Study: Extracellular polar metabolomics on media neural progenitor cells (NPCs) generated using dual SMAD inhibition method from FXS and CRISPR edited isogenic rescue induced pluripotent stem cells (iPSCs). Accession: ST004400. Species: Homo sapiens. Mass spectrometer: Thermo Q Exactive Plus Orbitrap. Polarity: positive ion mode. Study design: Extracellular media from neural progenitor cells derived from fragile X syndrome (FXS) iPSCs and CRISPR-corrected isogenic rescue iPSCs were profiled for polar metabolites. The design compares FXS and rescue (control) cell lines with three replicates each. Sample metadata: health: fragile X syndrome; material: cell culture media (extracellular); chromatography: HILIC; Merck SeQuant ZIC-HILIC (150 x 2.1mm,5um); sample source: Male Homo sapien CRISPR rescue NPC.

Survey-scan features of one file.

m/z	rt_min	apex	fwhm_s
103.123	8.45	9.8e4	63
203.081	8.45	9.3e4	9
264.134	8.45	8.3e4	26
221.128	8.45	8.1e4	40
204.086	8.45	7.1e4	9
138.066	8.47	9.5e4	85
177.024	8.50	1.8e5	13
200.139	8.50	6.5e4	10
256.081	8.52	1.8e5	27
118.082	8.52	1.3e5	19
87.044	8.52	9.9e4	17
128.090	8.52	9.0e4	47
167.093	8.52	8.3e4	71
200.092	8.52	7.7e4	37
217.097	8.52	7.4e4	29
149.107	8.52	5.9e4	17
237.087	8.54	4.6e5	40
178.133	8.54	3.7e5	50
219.076	8.54	1.7e5	36
148.133	8.54	1.1e5	11
238.176	8.54	9.9e4	32
320.160	8.54	7.5e4	16
218.092	8.54	6.9e4	22
237.196	8.54	6.8e4	35
206.081	8.54	6.8e4	14
179.118	8.57	4.2e5	62
195.076	8.57	2.0e5	32
193.154	8.57	1.5e5	98
203.114	8.57	1.1e5	10
213.171	8.57	9.1e4	13
296.070	8.57	8.7e4	13
136.076	8.57	8.6e4	35
298.197	8.57	8.2e4	23
170.096	8.57	7.8e4	14
282.202	8.57	7.3e4	85
134.071	8.57	6.6e4	14
142.097	8.59	2.5e5	126
249.144	8.59	1.5e5	50
160.181	8.59	1.3e5	98
203.223	8.59	1.2e5	65
274.088	8.59	1.0e5	14
127.106	8.59	1.0e5	62
181.133	8.59	8.8e4	49
136.097	8.59	8.4e4	138
105.106	8.59	7.6e4	9
188.139	8.59	7.3e4	102
163.112	8.59	7.0e4	11
253.147	8.59	6.2e4	10
281.190	8.61	9.3e4	24
244.077	8.61	7.1e4	7
196.039	8.61	6.4e4	11
198.080	8.64	1.8e5	30
245.074	8.64	1.8e5	10
255.043	8.64	1.7e5	14
156.149	8.64	1.3e5	85
168.149	8.64	9.8e4	47
292.186	8.64	9.0e4	73
88.040	8.66	4.6e5	13
76.040	8.66	4.0e5	14
150.014	8.66	3.8e5	16
239.159	8.66	1.3e5	49
271.021	8.66	1.2e5	11
101.035	8.66	1.1e5	10
290.065	8.66	1.1e5	13
169.046	8.66	1.1e5	19
203.051	8.66	1.0e5	10
158.117	8.66	9.5e4	86
212.118	8.66	8.8e4	79
119.059	8.66	8.8e4	19
150.055	8.66	8.7e4	86
147.168	8.66	7.4e4	119
264.191	8.69	3.2e5	119
180.062	8.69	3.0e5	19
233.061	8.69	2.2e5	13
148.060	8.69	2.0e5	14
144.102	8.69	1.8e5	90
121.076	8.69	1.4e5	86
166.134	8.69	1.3e5	70
363.137	8.69	7.9e4	22
277.038	8.69	7.9e4	7
176.139	8.69	6.4e4	69
192.113	8.71	3.2e5	96
91.055	8.71	1.8e5	65
222.181	8.71	1.7e5	89
175.086	8.71	1.6e5	50
247.106	8.71	1.5e5	44
198.076	8.71	9.8e4	24
153.121	8.71	9.5e4	60
270.109	8.71	9.3e4	91
212.004	8.71	8.2e4	9
96.064	8.71	6.0e4	9
118.082	8.73	1.3e5	27
100.051	8.73	9.4e4	17
130.106	8.73	7.9e4	24
163.144	8.73	7.6e4	69
332.331	8.73	7.0e4	30
168.012	8.73	5.6e4	9
249.054	8.76	1.8e5	13
187.144	8.76	8.0e4	81
281.160	8.76	7.0e4	24
205.097	8.76	6.3e4	23
159.076	8.78	1.6e5	20
180.138	8.78	1.3e5	37
222.112	8.78	1.2e5	66
114.078	8.78	9.9e4	83
218.081	8.78	9.6e4	36
254.102	8.78	5.2e4	7
203.081	8.78	5.0e4	13
176.103	8.81	1.0e5	12
152.070	8.83	3.4e5	36
146.980	8.83	3.0e5	102
143.118	8.83	9.8e4	83
326.228	8.83	7.9e4	93
124.052	8.83	6.6e4	10
248.139	8.83	6.6e4	12
200.139	8.85	6.3e4	33
240.109	8.85	6.1e4	24
152.057	8.85	5.8e4	32
132.077	8.85	5.8e4	7
136.087	8.88	1.0e5	81
184.073	8.90	4.5e5	23
148.133	8.90	1.5e5	14
118.082	8.90	1.4e5	42
230.140	8.90	1.2e5	92
174.102	8.90	1.1e5	49
208.133	8.90	7.5e4	68
122.077	8.90	4.8e4	14
163.116	8.90	4.7e4	12
129.139	8.93	2.1e5	123
112.095	8.93	8.5e4	76
190.071	8.93	8.4e4	68
147.149	8.93	8.3e4	52
196.097	8.93	6.2e4	12
343.200	8.93	5.3e4	6
212.084	8.93	5.0e4	36
296.045	8.93	4.7e4	12
268.089	8.93	4.6e4	42
98.072	8.95	1.8e5	88
212.212	8.95	1.5e5	103
185.165	8.95	8.5e4	56
214.126	8.95	6.2e4	59
223.108	8.95	6.1e4	13
202.107	8.95	6.1e4	30
149.107	8.95	5.7e4	24
230.102	8.95	4.9e4	27
167.118	8.97	1.3e5	86
89.073	8.97	6.2e4	16
388.341	8.97	5.7e4	24
182.129	9.00	2.5e5	92
191.081	9.00	1.8e5	62
140.070	9.00	1.4e5	12
159.091	9.00	9.4e4	55
122.060	9.00	6.6e4	50
112.039	9.00	5.8e4	36
198.160	9.00	5.3e4	9
129.122	9.00	4.9e4	43
164.118	9.02	2.9e5	76
245.074	9.02	7.3e4	10
192.032	9.05	2.5e5	32
475.098	9.05	1.1e5	9
204.087	9.05	7.1e4	75
192.138	9.05	6.0e4	42
118.092	9.05	5.8e4	27
122.086	9.05	5.2e4	17
172.071	9.07	1.9e5	13
277.150	9.07	1.2e5	16
180.087	9.07	7.9e4	66
213.142	9.07	5.3e4	26
298.101	9.09	7.7e4	10
178.097	9.09	6.3e4	48
175.119	9.09	5.3e4	12
176.118	9.12	3.4e5	79
174.160	9.12	6.8e4	121
278.995	9.12	5.5e4	23
146.027	9.14	1.3e5	27
298.052	9.14	1.0e5	25
196.108	9.14	5.7e4	13
133.133	9.14	5.6e4	27
161.096	9.19	7.3e4	63
360.149	9.19	6.1e4	22
242.284	9.19	5.7e4	9
150.091	9.19	5.3e4	20
255.046	9.19	5.0e4	9
94.045	9.19	4.2e4	12
71.061	9.21	7.1e4	72
88.087	9.21	6.4e4	12
142.123	9.21	5.6e4	50
213.094	9.21	3.9e4	10
152.082	9.24	6.3e4	40
275.091	9.26	4.8e4	9
285.021	9.29	6.2e4	14
148.108	9.29	6.1e4	33
263.013	9.33	2.8e5	19
155.982	9.33	6.8e4	33
156.138	9.33	5.5e4	19
128.107	9.33	4.3e4	10
198.160	9.33	4.0e4	10
475.098	9.36	1.5e5	12
304.027	9.36	1.5e5	16
96.064	9.36	7.1e4	50
202.155	9.36	5.3e4	20
137.082	9.36	4.2e4	10
118.082	9.38	1.4e5	79
284.995	9.38	1.0e5	20
180.102	9.38	6.7e4	79
173.201	9.38	5.7e4	27
130.134	9.38	4.5e4	12
140.126	9.41	6.5e4	60
186.076	9.41	6.4e4	42
249.101	9.41	4.9e4	14
213.171	9.41	4.7e4	16
149.107	9.41	4.6e4	13
156.102	9.43	5.5e4	13
259.950	9.43	5.4e4	16
150.091	9.43	4.9e4	23
143.048	9.46	5.5e4	37
115.050	9.46	5.0e4	13
118.092	9.46	5.0e4	23
179.990	9.46	4.8e4	26
89.060	9.48	5.1e4	9
215.157	9.48	4.6e4	10
140.070	9.50	1.0e5	9
273.253	9.50	5.8e4	24
105.106	9.53	9.4e4	16
185.638	9.53	5.8e4	33
130.106	9.53	5.6e4	40
388.341	9.53	5.2e4	19
184.097	9.53	4.6e4	13
148.116	9.55	7.2e4	76
320.004	9.55	6.4e4	17
240.109	9.55	6.0e4	24
220.108	9.55	5.9e4	14
261.088	9.55	5.7e4	35
232.040	9.55	5.6e4	14
190.155	9.55	4.7e4	17
332.331	9.58	1.2e5	16
91.054	9.58	1.1e5	17
126.091	9.58	6.8e4	69
138.091	9.58	6.7e4	69
74.099	9.58	5.7e4	10
137.984	9.60	6.1e4	50
91.095	9.60	5.7e4	44
339.373	9.60	3.9e4	13
140.070	9.62	9.4e4	10
238.176	9.62	6.2e4	50
150.112	9.62	5.9e4	24
178.086	9.62	5.0e4	16
207.113	9.62	4.8e4	13
195.076	9.62	4.6e4	10
244.066	9.65	1.9e5	11
260.044	9.65	8.0e4	10
75.094	9.65	4.9e4	14
207.017	9.65	4.5e4	13
162.102	9.67	1.4e5	89
243.032	9.67	1.2e5	10
144.138	9.67	7.6e4	59
285.093	9.67	7.3e4	13
221.017	9.67	5.9e4	17
155.129	9.67	5.9e4	49
383.217	9.67	5.6e4	20
209.149	9.70	2.2e5	55
157.080	9.70	6.2e4	11
301.070	9.70	5.5e4	7
132.121	9.72	2.3e5	22
105.099	9.72	1.1e5	82
131.082	9.72	9.9e4	43
358.218	9.72	4.4e4	17
215.677	9.74	2.1e5	63
163.144	9.74	7.0e4	14
178.072	9.74	5.2e4	33
225.123	9.74	4.7e4	10
215.103	9.74	4.3e4	13
163.133	9.77	6.4e4	34
179.990	9.79	8.7e4	7
72.045	9.79	6.1e4	57
104.141	9.81	2.2e5	9
197.008	9.81	8.6e4	115
312.212	9.81	6.4e4	37
202.107	9.81	5.9e4	27
209.128	9.81	5.7e4	13
130.134	9.81	5.5e4	13
116.118	9.81	5.5e4	20
104.098	9.84	3.5e5	7
259.950	9.84	8.6e4	59
126.066	9.84	6.2e4	32
259.190	9.84	5.8e4	43
75.056	9.86	6.2e4	55
128.954	9.89	2.3e5	112
106.099	9.89	1.4e5	144
126.074	9.89	1.3e5	43
242.284	9.89	8.3e4	19
275.090	9.89	5.7e4	20
104.626	9.89	5.7e4	10
311.944	9.91	1.1e5	43
156.138	9.91	5.7e4	33
192.138	9.91	4.6e4	13
104.096	9.93	4.6e5	11
104.115	9.93	3.5e5	17
91.055	9.93	9.2e4	14
210.133	9.93	6.0e4	10
87.056	9.93	5.5e4	91
104.113	9.96	4.5e5	20
182.084	9.96	2.0e5	20
96.958	9.96	1.1e5	26
105.045	9.96	1.0e5	65
97.040	9.96	5.0e4	11
104.098	9.98	3.3e5	16
104.074	9.98	3.0e5	20
165.067	9.98	1.0e5	57
120.972	9.98	8.0e4	11
89.073	9.98	7.1e4	65
337.171	10.01	1.2e5	14
104.140	10.03	1.6e5	10
375.937	10.03	1.0e5	114
248.196	10.03	9.0e4	37
138.091	10.03	4.6e4	10
122.066	10.05	1.0e5	13
91.054	10.05	1.0e5	11
137.984	10.05	6.5e4	46
208.133	10.05	5.0e4	7
283.122	10.08	4.3e5	29
452.880	10.08	1.1e5	65
152.057	10.08	7.9e4	16
148.108	10.08	6.9e4	27
184.108	10.08	6.7e4	7
278.902	10.08	6.7e4	27
202.107	10.08	6.2e4	153
140.959	10.08	5.2e4	23
168.149	10.08	4.7e4	10
278.994	10.10	8.2e4	72
155.982	10.10	6.9e4	60
143.048	10.10	6.6e4	146
103.123	10.10	5.5e4	9
126.102	10.12	4.2e5	7
163.098	10.12	3.8e5	29
265.096	10.12	3.2e5	30
123.068	10.12	2.3e5	30
265.135	10.12	7.0e4	23
167.093	10.12	6.7e4	83
140.101	10.12	5.9e4	22
178.072	10.12	5.0e4	66
140.021	10.12	4.6e4	9
186.944	10.12	3.8e4	14
185.638	10.15	9.6e4	20
155.093	10.15	7.8e4	20
145.047	10.15	6.2e4	14
210.112	10.15	5.8e4	17
127.050	10.15	5.4e4	56
101.116	10.15	5.1e4	11
168.102	10.15	4.9e4	9
122.006	10.17	1.2e5	63
122.076	10.17	1.2e5	20
118.082	10.17	9.6e4	13
181.031	10.17	9.3e4	63
247.101	10.17	7.5e4	32
192.138	10.17	6.2e4	149
130.097	10.17	6.0e4	49
144.042	10.17	5.4e4	17
117.139	10.17	5.3e4	10
382.190	10.17	5.2e4	16
119.040	10.17	5.2e4	10
113.030	10.20	1.1e5	33
154.097	10.20	7.9e4	53
351.937	10.20	7.5e4	93
186.076	10.20	5.2e4	32
178.127	10.20	4.6e4	11
122.067	10.22	1.3e5	17
265.130	10.22	1.3e5	24
140.070	10.22	1.2e5	36
265.088	10.22	9.6e4	9
187.144	10.22	9.2e4	69
180.138	10.22	6.7e4	164
278.247	10.22	4.3e4	6
146.043	10.24	3.6e5	32
130.123	10.24	8.7e4	73
126.037	10.24	8.3e4	33
152.082	10.24	6.5e4	14
335.944	10.24	6.2e4	16
158.117	10.24	6.0e4	162
212.118	10.24	5.9e4	55
264.973	10.24	5.0e4	17
237.163	10.24	4.4e4	26
203.223	10.27	7.6e4	35
180.044	10.27	7.2e4	119
284.125	10.27	6.8e4	40
185.165	10.27	6.2e4	58
208.108	10.27	4.7e4	11
231.181	10.29	7.6e4	32
148.060	10.29	6.8e4	9
184.108	10.29	5.9e4	134
487.204	10.29	5.5e4	9
128.107	10.29	4.7e4	26
265.100	10.32	2.9e5	30
148.087	10.32	6.5e4	17
210.133	10.32	5.4e4	13
332.330	10.32	5.4e4	13
75.057	10.32	5.3e4	23
185.128	10.32	4.9e4	10
153.121	10.32	3.8e4	26
442.146	10.34	4.3e5	11
